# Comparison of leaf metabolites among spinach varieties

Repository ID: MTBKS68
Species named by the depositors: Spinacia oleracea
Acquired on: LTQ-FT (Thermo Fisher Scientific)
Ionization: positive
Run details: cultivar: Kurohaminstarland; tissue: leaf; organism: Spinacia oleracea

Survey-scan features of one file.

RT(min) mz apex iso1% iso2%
38.09 376.029 2.0e4 - -
38.09 359.076 1.1e4 - -
38.09 304.637 3.8e3 - -
38.12 142.098 1.4e4 - -
38.12 696.416 8.2e3 - -
38.15 379.038 2.5e4 - -
38.18 811.918 2.8e4 - -
38.21 599.409 4.3e4 45 -
38.21 266.232 3.2e4 - -
38.21 785.620 5.8e3 - -
38.24 541.281 2.3e4 - -
38.24 304.641 8.8e3 - -
38.24 188.019 7.4e3 - -
38.27 394.330 9.6e3 - -
38.27 143.118 6.1e3 - -
38.27 411.770 5.6e3 - -
38.30 235.182 1.3e4 - -
38.30 809.395 8.6e3 - -
38.30 394.334 5.5e3 - -
38.33 377.041 4.2e4 - -
38.33 518.310 1.1e4 - -
38.33 541.615 8.5e3 - -
38.39 188.019 6.7e3 - -
38.43 394.340 7.4e3 - -
38.43 932.583 5.3e3 - -
38.46 253.086 3.5e4 - -
38.46 840.499 8.2e3 - -
38.46 742.539 7.0e3 - -
38.49 726.359 1.2e4 - -
38.49 553.260 9.0e3 - -
38.52 236.184 2.8e4 - -
38.52 235.183 1.4e4 - -
38.52 736.463 6.5e3 - -
38.55 622.273 3.4e4 - -
38.55 615.404 2.6e4 55 -
38.55 1241.531 8.4e3 - -
38.55 361.091 8.0e3 - -
38.55 392.285 5.0e3 - -
38.58 740.493 8.2e3 - -
38.58 1123.612 6.1e3 - -
38.61 754.537 1.0e4 - -
38.61 715.510 4.7e3 - -
38.64 379.038 3.0e4 - -
38.64 612.207 1.5e4 - -
38.64 1120.727 1.2e4 - -
38.64 392.286 6.2e3 - -
38.64 786.610 3.6e3 - -
38.70 469.360 5.1e3 - -
38.73 266.232 3.5e4 - -
38.73 253.086 2.9e4 - -
38.73 778.538 8.3e3 - -
38.73 189.018 4.3e3 - -
38.76 737.494 4.3e4 - -
38.79 609.263 1.5e4 - -
38.79 1242.537 7.7e3 - -
38.79 740.538 7.0e3 - -
38.79 392.795 5.4e3 - -
38.79 621.281 5.2e3 - -
38.82 236.184 3.7e4 - -
38.82 378.031 1.9e4 - -
38.82 754.554 5.9e3 - -
38.85 142.097 1.7e4 - -
38.85 570.324 7.8e3 - -
38.85 412.271 7.5e3 - -
38.85 741.496 4.9e3 - -
38.88 376.032 2.3e4 - -
38.88 411.769 7.2e3 - -
38.88 1125.683 6.9e3 - -
38.88 737.466 4.8e3 - -
38.97 394.337 1.1e4 - -
38.97 643.587 5.5e3 - -
39.00 812.416 8.5e3 - -
39.03 394.332 8.8e3 - -
39.06 253.086 2.3e4 - -
39.06 381.035 9.1e3 - -
39.09 142.097 2.2e4 - -
39.09 188.019 9.7e3 - -
39.09 551.351 9.6e3 - -
39.13 856.523 7.3e3 - -
39.13 786.608 6.1e3 - -
39.16 540.932 5.7e3 - -
39.19 469.353 4.8e4 - -
39.19 266.232 2.7e4 - -
39.19 1132.736 1.4e4 - -
39.19 810.433 9.8e3 58 -
39.22 236.184 3.3e4 - -
39.22 376.029 2.0e4 - -
39.22 1229.543 9.6e3 - -
39.22 224.186 7.0e3 - -
39.22 540.621 5.7e3 - -
39.22 392.301 4.9e3 - -
39.28 779.541 9.4e3 - -
39.31 236.184 3.2e4 - -
39.31 740.538 5.5e3 - -
39.34 737.465 4.4e3 - -
39.41 1103.319 3.9e4 - -
39.41 1470.086 3.0e4 - -
39.41 1102.316 2.3e4 - -
39.44 1470.421 1.9e4 - -
39.44 1470.755 1.6e4 - -
